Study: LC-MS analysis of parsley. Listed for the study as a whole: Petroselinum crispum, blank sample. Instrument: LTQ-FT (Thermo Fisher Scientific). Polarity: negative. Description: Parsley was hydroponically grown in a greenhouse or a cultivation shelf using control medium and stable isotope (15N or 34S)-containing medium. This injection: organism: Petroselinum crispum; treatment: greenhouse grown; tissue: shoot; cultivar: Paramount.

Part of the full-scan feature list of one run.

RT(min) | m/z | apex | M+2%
44.79 | 609.2194 | 1.8e4 | -
44.83 | 417.1770 | 6.6e4 | -
44.83 | 771.4017 | 2.0e4 | -
44.83 | 663.2870 | 1.9e4 | -
44.86 | 383.1351 | 7.8e4 | -
44.86 | 835.3607 | 5.4e4 | 11
44.86 | 1093.3633 | 3.3e4 | 17
44.86 | 877.2983 | 2.7e4 | -
44.86 | 855.3873 | 2.3e4 | -
44.86 | 549.2197 | 2.1e4 | -
44.86 | 475.1825 | 1.8e4 | -
44.86 | 841.4077 | 1.8e4 | -
44.90 | 736.1914 | 5.4e4 | -
44.90 | 631.2247 | 4.9e4 | -
44.90 | 587.1986 | 3.7e4 | -
44.90 | 587.2352 | 1.9e4 | -
44.90 | 415.1249 | 1.8e4 | -
44.90 | 429.1769 | 1.8e4 | -
44.90 | 675.1612 | 1.8e4 | -
44.94 | 1203.3780 | 4.2e4 | 20
44.94 | 881.4023 | 3.2e4 | -
44.94 | 369.1194 | 2.1e4 | -
44.97 | 683.1829 | 3.9e4 | -
44.97 | 623.1407 | 3.7e4 | -
44.97 | 526.1905 | 2.4e4 | -
44.97 | 649.9952 | 2.3e4 | -
44.97 | 729.3913 | 2.1e4 | -
44.97 | 597.3131 | 1.9e4 | -
44.97 | 1042.4892 | 1.8e4 | -
45.00 | 559.1673 | 7.9e4 | -
45.00 | 463.2189 | 6.8e4 | -
45.00 | 943.4025 | 6.2e4 | -
45.00 | 727.3028 | 5.8e4 | 8
45.00 | 1179.4357 | 3.1e4 | -
45.00 | 581.5737 | 2.8e4 | -
45.00 | 361.1508 | 2.2e4 | -
45.03 | 963.3714 | 4.0e4 | -
45.03 | 477.1982 | 3.2e4 | -
45.03 | 865.4085 | 2.1e4 | -
45.03 | 881.3663 | 2.1e4 | -
45.03 | 1107.4139 | 2.0e4 | -
45.03 | 1013.4809 | 1.9e4 | -
45.03 | 917.3666 | 1.9e4 | -
45.03 | 581.5614 | 1.9e4 | -
45.03 | 526.1764 | 1.8e4 | -
45.06 | 566.2459 | 4.9e4 | -
45.06 | 891.4228 | 4.2e4 | -
45.06 | 969.5273 | 2.1e4 | -
45.06 | 1191.4714 | 1.9e4 | -
45.09 | 465.2710 | 4.9e4 | -
45.09 | 935.4130 | 4.3e4 | -
45.09 | 1053.5122 | 4.1e4 | -
45.09 | 539.2271 | 2.3e4 | -
45.09 | 549.2442 | 2.2e4 | -
45.09 | 917.4035 | 2.1e4 | -
45.13 | 919.4183 | 7.9e4 | -
45.13 | 767.2043 | 5.6e4 | -
45.13 | 589.2505 | 5.6e4 | -
45.13 | 603.1935 | 3.4e4 | -
45.13 | 1007.4342 | 2.5e4 | -
45.13 | 1315.4513 | 2.2e4 | -
45.13 | 717.2253 | 2.0e4 | -
45.13 | 923.2464 | 2.0e4 | -
45.13 | 1133.4282 | 1.7e4 | -
45.16 | 650.0075 | 2.3e4 | -
45.16 | 991.4391 | 2.1e4 | -
45.16 | 875.3552 | 2.1e4 | -
45.19 | 665.3421 | 8.0e4 | -
45.19 | 977.4440 | 4.7e4 | 11
45.19 | 769.3866 | 3.3e4 | -
45.19 | 669.2401 | 2.4e4 | -
45.22 | 733.2192 | 7.7e4 | -
45.22 | 371.1715 | 4.4e4 | -
45.22 | 415.1613 | 3.1e4 | -
45.22 | 727.3751 | 1.8e4 | -
45.26 | 579.1361 | 2.3e4 | -
45.26 | 661.2714 | 2.2e4 | -
45.26 | 667.1518 | 1.9e4 | -
45.29 | 1017.4395 | 9.3e4 | -
45.29 | 585.1828 | 4.2e4 | -
45.29 | 581.6153 | 2.5e4 | -
45.29 | 650.0362 | 2.5e4 | -
45.29 | 613.9259 | 2.0e4 | -
45.29 | 621.2765 | 1.8e4 | -
45.32 | 547.2036 | 4.1e4 | -
45.32 | 883.3809 | 3.7e4 | -
45.32 | 827.2977 | 3.5e4 | -
45.32 | 811.3603 | 2.9e4 | -
45.32 | 651.2672 | 2.8e4 | -
45.32 | 813.3763 | 2.3e4 | -
45.32 | 735.2436 | 2.3e4 | -
45.32 | 1247.3108 | 2.0e4 | -
45.35 | 485.1668 | 6.6e4 | -
45.35 | 699.3804 | 5.0e4 | -
45.35 | 653.1514 | 4.4e4 | -
45.35 | 813.1865 | 3.6e4 | -
45.35 | 698.3681 | 3.2e4 | -
45.35 | 526.1987 | 2.4e4 | -
45.35 | 461.2397 | 1.7e4 | -
45.38 | 1019.4555 | 9.1e4 | 13
